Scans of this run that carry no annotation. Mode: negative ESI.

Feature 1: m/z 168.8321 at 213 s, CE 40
dominant | 168.8328
minor | 126.9030
trace | 74.9241 / 125.0717

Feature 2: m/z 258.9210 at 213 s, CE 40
dominant | 202.0788 / 203.0870
major | 201.0717 / 214.9149 / 240.9108 / 258.9220
minor | 180.8610
trace | 224.2069

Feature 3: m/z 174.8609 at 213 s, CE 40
dominant | 78.9591 / 174.8608
minor | 108.9903 / 156.9443
trace | 60.0262 / 81.0935 / 147.0328 / 154.9472

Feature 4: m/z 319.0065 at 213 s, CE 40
dominant | 202.0788 / 203.0870
major | 168.9893 / 201.0716
minor | 118.9927 / 283.0308
trace | 202.9767 / 219.0804 / 291.7133

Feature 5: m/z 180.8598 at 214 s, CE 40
dominant | 180.8593
trace | 59.0139 / 72.0801 / 126.9260

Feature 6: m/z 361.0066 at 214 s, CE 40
dominant | 202.0788 / 203.0873
major | 154.9471 / 198.9546 / 201.0722
minor | 94.9810 / 120.9776 / 216.9648 / 240.9647 / 247.0104 / 265.0211 / 300.9855
trace | 94.9252 / 125.0250 / 146.9069 / 172.9582 / 180.9443 / 202.0580 / 305.0793 / 327.6720 / 361.0078

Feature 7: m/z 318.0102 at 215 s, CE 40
dominant | 202.0788 / 203.0870
major | 201.0719
trace | 125.8888

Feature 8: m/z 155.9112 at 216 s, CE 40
dominant | 61.9884 / 155.9111
trace | 114.0559

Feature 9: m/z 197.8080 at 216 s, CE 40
dominant | 162.8392 / 197.8081
major | 160.8423

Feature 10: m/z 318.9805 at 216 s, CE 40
dominant | 202.0788 / 203.0869
major | 168.9889 / 201.0717
minor | 118.9927 / 265.0158 / 283.0302 / 318.9771
trace | 91.0160 / 120.9769 / 138.8369 / 138.9879 / 202.9766

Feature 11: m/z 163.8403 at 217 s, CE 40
dominant | 163.8403
minor | 147.0453
trace | 72.0091 / 91.0554

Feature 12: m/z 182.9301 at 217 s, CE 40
dominant | 61.9884
major | 182.9299
trace | 139.0762

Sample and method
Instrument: Thermo Orbitrap Exploris 120
Run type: pooled QC
This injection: chromatography: HILIC; Atlantis Premier BEH Z-HILIC Column (2.1 × 100 mm, 1.7 μm); material: Tumor cells
Data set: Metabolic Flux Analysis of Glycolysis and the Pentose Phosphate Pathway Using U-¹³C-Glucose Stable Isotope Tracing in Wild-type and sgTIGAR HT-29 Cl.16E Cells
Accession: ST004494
